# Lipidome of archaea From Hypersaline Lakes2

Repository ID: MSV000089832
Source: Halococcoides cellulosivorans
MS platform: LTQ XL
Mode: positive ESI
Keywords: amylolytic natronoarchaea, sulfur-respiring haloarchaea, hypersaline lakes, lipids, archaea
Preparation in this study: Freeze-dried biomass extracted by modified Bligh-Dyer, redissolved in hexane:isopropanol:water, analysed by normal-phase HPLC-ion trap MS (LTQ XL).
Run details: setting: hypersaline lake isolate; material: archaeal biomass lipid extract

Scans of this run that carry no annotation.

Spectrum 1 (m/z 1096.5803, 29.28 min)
- over 30%: 917.9543
- 10 to 30%: 817.9803 / 1079.8092
- up to 10%: 261.1067 / 425.4337 / 491.5168 / 517.4410 / 613.5853 / 669.5836 / 711.6597 / 713.6703 / 725.7032 / 819.2495 / 820.0071 / 821.9425 / 835.7613 / 989.9224 / 1093.9385

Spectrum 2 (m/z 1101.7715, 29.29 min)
- over 30%: 939.7847 / 940.8566
- 10 to 30%: 920.1013 / 920.9103
- up to 10%: 282.9785 / 919.2851 / 921.9195 / 1082.8613

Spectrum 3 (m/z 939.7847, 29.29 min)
- over 30%: 841.8011 / 921.8762 / 923.0041
- 10 to 30%: 842.8939
- up to 10%: 611.5886 / 747.7184 / 816.8052

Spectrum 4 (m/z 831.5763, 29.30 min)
- over 30%: 177.1350 / 221.1881 / 265.1442 / 285.2993 / 309.2758 / 329.1841 / 353.2950 / 397.2703 / 485.3575 / 635.5329 / 743.5861 / 787.6122
- 10 to 30%: 441.3116 / 523.6334 / 529.3723 / 593.1403 / 637.3699 / 744.7002

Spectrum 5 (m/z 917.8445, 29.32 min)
- over 30%: 585.6832 / 631.6407 / 655.5696 / 819.8386 / 820.8992 / 833.9586
- 10 to 30%: 493.4658 / 519.6020 / 531.5244 / 545.7330 / 625.6826 / 627.3184 / 641.7693 / 681.6695 / 767.5546 / 793.7573 / 821.8081 / 836.0579

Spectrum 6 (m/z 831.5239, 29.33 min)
- over 30%: 177.1860 / 221.2753 / 265.1892 / 309.3088 / 329.2970 / 353.3318 / 397.3843 / 485.4302 / 529.4797 / 635.4948 / 743.6218 / 787.6569 / 788.6610 / 813.5081
- 10 to 30%: 441.4093 / 505.2252 / 611.5848 / 636.4827

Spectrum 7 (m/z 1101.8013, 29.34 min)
- over 30%: 939.8188 / 940.8397
- 10 to 30%: 919.8333 / 920.8436
- up to 10%: 283.1338 / 921.8975 / 1082.8098

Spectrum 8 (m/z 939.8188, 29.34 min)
- over 30%: 841.8036 / 842.9871 / 921.9387 / 922.8061
- up to 10%: 667.4770 / 816.2690 / 860.7289

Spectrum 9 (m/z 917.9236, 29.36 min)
- over 30%: 587.7201 / 613.6680 / 681.7775 / 819.8947 / 820.9370
- 10 to 30%: 465.3903 / 531.4940 / 585.7613 / 589.4833 / 631.6916 / 641.7799 / 655.9048 / 767.8021 / 781.6274 / 793.7825 / 821.8104 / 833.7395 / 835.8206

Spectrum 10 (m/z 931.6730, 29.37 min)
- over 30%: 221.1314 / 265.1868 / 309.1722 / 341.3630 / 353.1951 / 385.3120 / 397.3047 / 441.2891 / 485.4550 / 679.4258 / 843.5836 / 887.5601
- 10 to 30%: 529.3836 / 573.2943 / 680.5623 / 799.6973 / 844.5575 / 888.6550

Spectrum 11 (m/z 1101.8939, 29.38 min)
- over 30%: 939.8253 / 940.8694
- 10 to 30%: 920.8713
- up to 10%: 283.1404 / 919.8613 / 921.8264 / 1082.9368

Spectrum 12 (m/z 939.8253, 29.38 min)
- over 30%: 841.8757 / 842.8356 / 921.9385 / 922.9420
- up to 10%: 475.5319 / 531.4742 / 543.5881 / 612.5372 / 803.7971

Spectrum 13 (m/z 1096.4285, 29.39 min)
- over 30%: 817.7690 / 917.7847
- 10 to 30%: 261.0668
- up to 10%: 439.4860 / 451.5378 / 477.5648 / 589.4696 / 613.7186 / 631.5768 / 655.7330 / 713.7838 / 781.8026 / 818.8718 / 819.9192 / 821.8198 / 979.9275 / 1079.8932 / 1093.8785

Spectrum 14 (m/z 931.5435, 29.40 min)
- over 30%: 221.1422 / 265.1534 / 309.1344 / 341.3301 / 353.2671 / 385.3271 / 397.3641 / 485.2979 / 573.3662 / 679.4291 / 843.5562 / 887.6187
- 10 to 30%: 386.3088 / 441.2789 / 529.3672 / 667.6313 / 737.3582 / 888.7087

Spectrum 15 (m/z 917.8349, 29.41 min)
- over 30%: 465.1962 / 533.6774 / 587.5873 / 599.7379 / 681.7682 / 819.8833 / 820.9016 / 835.8087
- 10 to 30%: 357.3596 / 397.3513 / 409.4299 / 521.1011 / 613.4025 / 614.2234 / 629.5272 / 655.5962 / 768.0004 / 807.7358

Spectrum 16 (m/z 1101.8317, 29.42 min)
- over 30%: 939.8098 / 940.8608
- 10 to 30%: 919.8508 / 920.8248
- up to 10%: 283.0540 / 921.9185 / 1082.8459

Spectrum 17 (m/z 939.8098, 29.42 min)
- over 30%: 939.8168
- 10 to 30%: 921.8816
- up to 10%: 611.4961 / 841.8484 / 842.8857 / 922.9671

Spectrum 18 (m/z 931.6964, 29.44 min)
- over 30%: 221.1284 / 265.2120 / 309.2672 / 341.3193 / 353.2829 / 385.2626 / 397.3497 / 441.3202 / 485.3123 / 529.3922 / 679.5373 / 843.8698 / 887.7603
- 10 to 30%: 386.2445 / 573.2672 / 579.7774 / 680.5357 / 755.7711

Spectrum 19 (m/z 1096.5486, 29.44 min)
- over 30%: 817.7623 / 917.8452
- 10 to 30%: 818.8602
- up to 10%: 261.0695 / 381.4639 / 521.5805 / 531.5876 / 545.6609 / 613.6681 / 629.7098 / 655.7870 / 657.6787 / 735.7558 / 819.9592 / 821.8981 / 835.8436 / 1025.9249 / 1079.9608

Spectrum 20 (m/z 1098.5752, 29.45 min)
- over 30%: 917.8540 / 918.8635
- 10 to 30%: 819.8391
- up to 10%: 385.3747 / 425.4584 / 453.3688 / 463.5421 / 521.6179 / 545.7404 / 589.7255 / 613.8127 / 725.6076 / 820.8231 / 821.7968 / 835.8487 / 1007.8782 / 1079.8658 / 1080.8699

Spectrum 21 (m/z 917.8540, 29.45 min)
- over 30%: 187.1554 / 531.5561 / 557.5974 / 613.7210 / 641.5982 / 643.5193 / 807.4878 / 819.6971 / 820.7958 / 821.8862 / 835.6226
- 10 to 30%: 397.3719 / 423.4910 / 465.5396 / 489.6744 / 561.2621 / 603.5236 / 793.6775

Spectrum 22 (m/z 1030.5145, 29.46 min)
- over 30%: 849.8160 / 851.3070 / 851.9116
- 10 to 30%: 1013.7271
- up to 10%: 385.3137 / 425.4655 / 453.4258 / 467.3492 / 493.4343 / 507.6808 / 521.6535 / 547.7108 / 563.6133 / 631.7203 / 657.6923 / 753.9326 / 755.4772 / 1011.8110

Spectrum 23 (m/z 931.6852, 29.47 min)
- over 30%: 265.3024 / 341.3817 / 353.2890 / 385.3411 / 397.3590 / 441.4202 / 485.4501 / 679.5221 / 843.6534 / 887.8301
- 10 to 30%: 221.2488 / 529.4645 / 573.4447 / 623.5073 / 661.5414 / 680.5233 / 799.7085 / 888.8587

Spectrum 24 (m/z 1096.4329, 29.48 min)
- over 30%: 817.8024 / 818.7249 / 917.8330
- 10 to 30%: 261.1697 / 819.8945
- up to 10%: 353.4354 / 493.5442 / 531.7234 / 545.6024 / 603.4097 / 667.7690 / 681.9104 / 699.5557 / 725.7631 / 835.5357 / 979.8831 / 1079.9824 / 1093.9814

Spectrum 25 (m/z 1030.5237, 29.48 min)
- over 30%: 849.7423 / 851.8107
- 10 to 30%: 851.0423
- up to 10%: 385.4265 / 397.4584 / 425.3216 / 453.4198 / 521.5608 / 589.6044 / 603.5535 / 629.6031 / 631.6351 / 657.6155 / 751.8751 / 753.8210 / 767.7264 / 1011.8184 / 1013.8413

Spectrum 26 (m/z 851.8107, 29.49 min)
- over 30%: 453.4079 / 533.6238 / 589.5807 / 751.8105 / 753.8383 / 755.7235 / 849.8723
- 10 to 30%: 317.3110 / 397.4293 / 451.5319 / 467.5336 / 587.8796 / 631.6675 / 643.8724 / 657.8090 / 725.7656 / 741.6948 / 767.6719

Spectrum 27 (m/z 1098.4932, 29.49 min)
- over 30%: 917.8970 / 918.8458
- 10 to 30%: 819.8273 / 1079.8865
- up to 10%: 371.2621 / 385.3167 / 453.3109 / 517.5709 / 521.5659 / 613.7617 / 725.7885 / 767.7115 / 793.7347 / 820.9787 / 821.7487 / 835.7847 / 919.8635 / 1080.7974

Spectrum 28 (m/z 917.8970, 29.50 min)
- over 30%: 397.4619 / 399.3080 / 453.5552 / 489.5674 / 533.6154 / 545.5396 / 587.7059 / 614.0032 / 627.6834 / 629.5041 / 681.7234 / 699.5698 / 715.8903 / 807.7302 / 819.9296 / 820.8849 / 822.0046 / 822.8558

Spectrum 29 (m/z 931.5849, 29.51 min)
- over 30%: 265.2349 / 309.2805 / 341.3144 / 353.2554 / 385.4016 / 397.2878 / 441.4188 / 485.4128 / 679.5220 / 843.6995 / 887.8252
- 10 to 30%: 529.3422 / 573.3201 / 617.4964 / 623.5994 / 667.5214 / 680.6093 / 711.6022

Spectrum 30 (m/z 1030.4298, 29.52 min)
- over 30%: 849.8381 / 851.7895
- 10 to 30%: 850.9645
- up to 10%: 357.3782 / 383.2911 / 385.2057 / 425.4537 / 453.3823 / 493.5174 / 547.7993 / 561.4909 / 589.6435 / 645.6303 / 657.6418 / 751.7691 / 753.9108 / 1011.8367 / 1013.8817
